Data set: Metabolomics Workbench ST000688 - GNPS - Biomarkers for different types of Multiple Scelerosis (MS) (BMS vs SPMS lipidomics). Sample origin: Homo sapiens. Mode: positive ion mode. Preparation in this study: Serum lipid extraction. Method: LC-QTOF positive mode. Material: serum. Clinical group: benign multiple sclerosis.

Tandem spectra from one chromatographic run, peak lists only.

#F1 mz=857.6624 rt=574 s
857.664  100
854.882  1
810.576  1
798.507  1
792.557  1
774.539  2
762.502  2
674.524  1
671.497  1
643.472  1
579.538  1
555.441  1
523.474  1
261.218  1
185.076  2
184.072  14

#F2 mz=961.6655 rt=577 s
961.673  100
958.624  1
944.781  1
944.739  9
916.720  1
650.523  24
649.517  10
648.505  4
648.438  1
647.500  2
626.520  1
625.528  1
621.488  2
616.501  3
615.496  2
597.490  4
571.470  2
88.111  1

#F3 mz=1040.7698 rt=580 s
1040.771  100
1037.402  1
1023.742  3
971.709  13
697.516  1
695.502  34
691.473  1
669.487  2
647.498  1
643.468  2
621.482  1
385.273  2
311.236  1
293.225  1

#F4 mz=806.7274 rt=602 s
806.720  100
747.485  2
606.619  2
577.518  9
575.502  4
563.501  5
561.487  9
550.555  2
549.487  29
547.469  8
540.532  2
535.471  28
533.455  9
522.525  3
521.457  6
509.457  9
507.440  8
184.072  26

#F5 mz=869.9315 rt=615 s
867.010  9
855.740  100
851.742  18
599.505  63
597.481  12
588.603  23
587.594  14
587.501  14
577.515  30
574.504  11
573.488  14
551.498  12
543.479  10
525.463  17
339.287  16
313.268  11
265.275  11
261.221  15

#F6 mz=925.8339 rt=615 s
908.773  61
652.528  22
651.525  24
628.536  29
627.533  14
626.518  35
625.512  33
624.504  11
606.545  12
605.540  14
603.531  13
602.522  15
601.516  20
599.502  18
580.528  61
579.525  100
578.521  64
577.517  19

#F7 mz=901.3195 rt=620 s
901.316  25
884.770  42
883.766  6
628.530  10
627.523  16
626.518  9
604.534  55
603.530  28
602.519  100
601.514  76
600.506  10
599.500  6
597.861  8
596.857  11
580.523  25
579.524  40
578.519  31
577.514  12

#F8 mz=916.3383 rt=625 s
916.339  100
913.388  2
614.896  5
613.892  44
612.887  91
611.880  96
610.874  12
603.534  3
601.519  3

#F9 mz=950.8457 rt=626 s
947.756  4
933.791  69
915.778  5
677.551  8
653.550  32
651.535  74
649.519  37
631.566  49
629.551  13
623.502  15
605.547  8
603.535  100
577.518  12
339.290  9
313.253  11
295.242  4
285.222  4
201.163  4

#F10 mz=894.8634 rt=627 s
894.859  100
892.020  1
891.972  1
891.881  1
624.503  1
614.621  26
614.523  1
612.605  5
612.503  1
611.499  1
392.388  2
264.268  24
262.252  3

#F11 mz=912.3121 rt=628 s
912.313  100
895.771  19
894.860  53
625.519  10
615.531  5
614.621  8
613.518  13
612.882  7
611.877  10
611.500  6
610.870  16
609.863  20
608.858  26
607.851  22
603.531  5
591.532  36
287.235  5
264.268  7

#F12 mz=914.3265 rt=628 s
914.326  100
897.783  2
896.872  8
895.865  2
634.649  3
632.631  6
617.548  2
615.534  3
613.892  5
612.884  12
611.878  24
610.872  33
609.865  30
608.859  3
601.515  2
593.537  2
592.536  2
591.533  1

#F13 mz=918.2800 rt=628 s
918.270  2
614.894  12
613.891  100
612.884  11

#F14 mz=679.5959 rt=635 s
679.597  100
677.408  1
384.368  5
383.365  4
382.354  12
381.349  6
370.354  3
369.350  5
311.255  22
310.252  1
233.227  1
229.194  1
201.160  1
161.131  2
147.116  2
121.104  2
111.116  1
81.074  1

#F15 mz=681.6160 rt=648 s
681.624  100
664.453  11
608.396  2
552.332  2
384.369  93
383.366  59
382.351  2
370.354  4
369.351  7
313.271  9
301.287  2
273.261  2
247.239  2
243.211  2
175.146  2
161.131  3
147.116  3
135.116  2

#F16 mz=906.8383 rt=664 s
906.847  100
889.816  1
689.646  1
663.627  1
661.613  2
649.612  1
647.598  1
635.596  5
633.580  10
607.565  25
606.553  1
605.549  36
604.539  1
579.535  2
577.518  7
551.502  1
549.486  2
521.459  1

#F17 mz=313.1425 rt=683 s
313.143  17
295.266  2
281.243  4
269.033  5
253.008  2
239.071  4
235.206  5
226.988  12
217.192  4
205.085  24
192.948  3
156.932  3
149.022  100
121.030  4
105.028  4
91.055  86
65.047  3
57.071  2

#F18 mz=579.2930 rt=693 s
579.292  12
301.141  100
253.253  1

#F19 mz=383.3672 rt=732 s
383.366  39
323.226  1
313.289  2
302.143  3
301.289  4
301.212  4
301.141  100
287.273  1
189.163  2
175.147  2
163.147  2
161.132  1
149.131  1
147.116  2
135.116  2
133.101  2
95.086  1
81.071  2
